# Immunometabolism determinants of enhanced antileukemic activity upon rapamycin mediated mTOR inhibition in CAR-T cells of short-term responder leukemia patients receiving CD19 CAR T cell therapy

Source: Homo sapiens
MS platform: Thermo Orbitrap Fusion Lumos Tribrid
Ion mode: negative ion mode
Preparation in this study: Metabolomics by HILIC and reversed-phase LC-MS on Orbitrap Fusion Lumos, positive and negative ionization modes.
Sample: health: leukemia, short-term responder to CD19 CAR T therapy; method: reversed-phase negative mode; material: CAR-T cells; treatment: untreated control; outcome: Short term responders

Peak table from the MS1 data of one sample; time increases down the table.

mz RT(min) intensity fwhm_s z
250.9948 12.19 6.1e5 72 -
223.0975 12.19 1.7e5 5 -
272.9802 12.19 1.3e5 59 -
345.0375 12.20 1.6e5 83 -
331.1763 12.20 1.2e5 31 -
127.0011 12.20 9.4e4 98 -
306.9831 12.20 8.0e4 6 -
310.1638 12.21 4.3e5 4 -
247.0198 12.21 2.1e5 70 -
217.1265 12.21 2.1e5 46 -
309.0368 12.21 6.9e4 3 -
264.1580 12.22 1.5e5 3 -
445.2445 12.22 1.0e5 5 -
435.1872 12.22 8.0e4 3 -
303.0271 12.23 3.5e5 69 -
293.1391 12.23 1.3e5 6 -
239.1289 12.23 1.1e5 10 -
205.0093 12.24 5.6e5 57 -
429.0377 12.24 8.4e4 5 -
339.1812 12.25 1.2e5 51 -
429.2130 12.25 7.7e4 3 -
225.1497 12.26 3.4e5 5 -
329.2334 12.26 1.9e5 14 -
357.1918 12.26 1.6e5 78 -
533.0260 12.26 9.8e4 18 -
417.0379 12.26 8.2e4 9 -
370.9780 12.26 7.1e4 5 -
261.0572 12.28 5.6e5 4 -
209.0818 12.28 3.9e5 5 -
447.2236 12.28 1.6e5 44 -
215.0134 12.28 1.5e5 96 -
415.0414 12.28 9.7e4 3 -
549.0198 12.28 9.5e4 8 -
339.1449 12.28 8.4e4 9 -
393.0383 12.28 8.3e4 4 -
193.0999 12.29 1.8e5 5 -
345.2283 12.29 9.8e4 3 -
469.0320 12.29 8.5e4 4 -
303.2178 12.30 1.3e5 4 -
463.2185 12.30 1.3e5 17 -
173.1183 12.31 2.9e5 5 -
145.0082 12.31 1.9e5 8 -
195.0072 12.31 1.8e5 26 -
211.0975 12.31 1.6e5 8 -
168.9919 12.31 1.0e5 4 -
190.9937 12.32 3.7e5 73 -
277.0300 12.32 1.1e5 54 -
503.0361 12.32 9.1e4 29 -
311.1502 12.32 8.9e4 5 -
269.0417 12.33 1.8e5 44 -
565.0321 12.33 1.1e5 7 -
209.0037 12.34 5.0e5 71 -
461.2393 12.34 1.1e5 41 -
431.2287 12.35 3.0e5 16 -
294.9829 12.35 1.8e5 11 -
181.0871 12.35 1.2e5 5 -
515.0353 12.35 1.0e5 6 -
300.1899 12.35 8.6e4 4 -
429.2129 12.35 8.0e4 5 -
244.9854 12.36 6.1e5 51 -
116.9958 12.36 3.3e5 68 -
210.9825 12.36 1.4e5 44 -
521.2598 12.36 1.4e5 33 -
555.0090 12.36 9.2e4 5 -
328.9864 12.36 8.3e4 3 -
185.0031 12.37 3.3e5 63 -
373.1866 12.37 1.6e5 73 -
419.1924 12.37 1.1e5 53 -
420.9943 12.37 1.1e5 10 -
301.1657 12.37 1.0e5 9 -
565.0119 12.37 9.8e4 7 -
340.9865 12.37 9.4e4 35 -
465.2337 12.37 9.3e4 10 -
468.9934 12.38 9.4e4 24 -
283.1102 12.39 1.2e5 8 -
366.9838 12.39 1.0e5 12 -
179.0714 12.40 1.4e5 5 -
541.0135 12.40 9.8e4 10 -
505.0326 12.40 8.3e4 6 -
321.0175 12.41 7.1e5 89 -
248.9982 12.41 4.6e5 26 -
253.0104 12.41 4.1e5 73 -
168.9895 12.41 1.7e5 6 -
405.0388 12.41 1.0e5 24 -
195.0072 12.42 1.6e5 10 -
477.2339 12.42 1.1e5 54 -
525.0004 12.42 9.8e4 5 -
583.0229 12.42 9.3e4 7 -
174.9988 12.43 5.1e5 7 -
241.1445 12.43 3.0e5 19 -
179.0126 12.43 2.0e5 55 -
255.1601 12.43 1.8e5 31 -
166.0510 12.43 1.5e5 21 -
421.0325 12.43 1.1e5 27 -
419.0343 12.43 9.8e4 14 -
488.9999 12.43 9.8e4 5 -
515.0356 12.43 8.6e4 4 -
254.1762 12.44 4.7e5 4 -
233.0042 12.44 3.2e5 109 -
251.1266 12.44 2.9e5 4 -
142.9926 12.44 2.2e5 124 -
341.1968 12.44 1.7e5 85 -
317.0429 12.44 1.6e5 48 -
415.2339 12.44 1.5e5 18 -
373.0322 12.44 1.3e5 49 -
517.0131 12.44 1.2e5 29 -
211.1339 12.44 1.2e5 3 -
371.2065 12.44 1.2e5 4 -
415.0411 12.44 1.1e5 8 -
224.9793 12.44 1.1e5 3 -
137.0020 12.44 1.1e5 64 -
458.9904 12.44 1.1e5 6 -
577.0318 12.44 1.1e5 6 -
287.0323 12.45 4.9e5 45 -
297.0367 12.45 1.6e5 48 -
171.0074 12.45 1.5e5 209 -
317.1970 12.45 1.2e5 3 -
490.9964 12.45 1.1e5 16 -
557.0065 12.45 1.1e5 10 -
327.1810 12.46 9.0e4 8 -
208.0614 12.47 2.3e5 4 -
234.9835 12.47 2.0e5 45 -
539.0165 12.47 1.6e5 29 -
505.2651 12.47 1.6e5 36 -
393.1530 12.47 1.5e5 3 -
309.1716 12.47 1.3e5 10 -
325.1657 12.48 7.4e5 7 1
255.0063 12.48 6.3e5 51 -
131.0350 12.48 1.3e5 251 -
468.9932 12.48 1.2e5 3 -
211.0975 12.49 3.0e5 7 -
493.2651 12.49 1.5e5 21 -
553.0325 12.49 1.2e5 15 -
326.1877 12.49 1.0e5 9 -
327.2177 12.50 5.7e5 25 1
237.1132 12.50 1.6e5 2 -
274.9761 12.50 1.5e5 4 -
245.1030 12.50 1.2e5 10 -
283.0572 12.50 1.0e5 6 -
271.1913 12.51 2.8e5 14 -
571.0225 12.51 1.4e5 26 -
378.9837 12.51 9.9e4 4 -
260.9972 12.52 7.1e5 32 -
198.9824 12.52 2.5e5 63 -
129.9364 12.52 1.3e5 135 -
613.0330 12.52 1.3e5 10 -
581.0260 12.52 1.2e5 24 -
127.0012 12.52 1.0e5 15 -
301.0112 12.53 6.4e5 93 -
194.9882 12.53 4.7e5 14 -
130.9926 12.53 4.1e5 18 -
285.1706 12.53 2.2e5 10 -
251.0313 12.53 1.4e5 34 -
257.0225 12.53 1.2e5 43 -
340.9863 12.53 1.0e5 6 -
547.0223 12.53 9.7e4 9 -
309.0366 12.53 9.4e4 4 -
268.9853 12.54 7.3e5 56 -
231.0251 12.54 1.4e5 25 -
583.0226 12.55 1.0e5 7 -
599.0167 12.55 9.7e4 15 -
359.1710 12.56 2.1e5 6 -
509.0254 12.56 1.2e5 4 -
465.2339 12.56 1.0e5 4 -
327.1811 12.56 9.8e4 4 -
311.0133 12.57 5.9e5 74 -
265.0103 12.57 5.6e5 72 -
256.1918 12.57 3.8e5 4 -
301.0481 12.57 2.7e5 29 -
128.9968 12.57 2.3e5 112 -
224.9794 12.57 1.3e5 4 -
271.0008 12.58 6.4e5 64 -
197.0031 12.58 5.9e5 37 -
287.2227 12.58 4.6e5 9 -
269.1393 12.58 4.1e5 8 -
231.1421 12.58 1.7e5 47 -
377.0439 12.58 1.6e5 60 -
335.0334 12.59 3.7e5 70 -
341.1603 12.59 1.1e5 8 -
213.1495 12.60 2.2e5 21 -
489.2703 12.60 1.5e5 39 -
551.0163 12.60 1.3e5 19 -
267.0259 12.61 2.0e5 64 -
549.0193 12.61 1.1e5 5 -
279.1264 12.61 1.0e5 4 -
162.9825 12.61 1.0e5 5 -
212.9973 12.62 4.0e5 82 -
199.1340 12.62 3.6e5 6 -
284.9802 12.62 3.2e5 28 -
221.0819 12.62 3.0e5 6 -
169.0082 12.62 2.7e5 64 -
521.0063 12.62 1.2e5 4 -
202.9937 12.63 7.0e5 48 -
207.0052 12.63 4.2e5 54 -
547.0219 12.63 1.2e5 9 -
563.3067 12.63 1.1e5 6 -
161.0026 12.63 1.1e5 9 -
535.0223 12.63 1.1e5 5 -
129.0557 12.63 1.1e5 6 -
260.9795 12.64 2.8e5 18 -
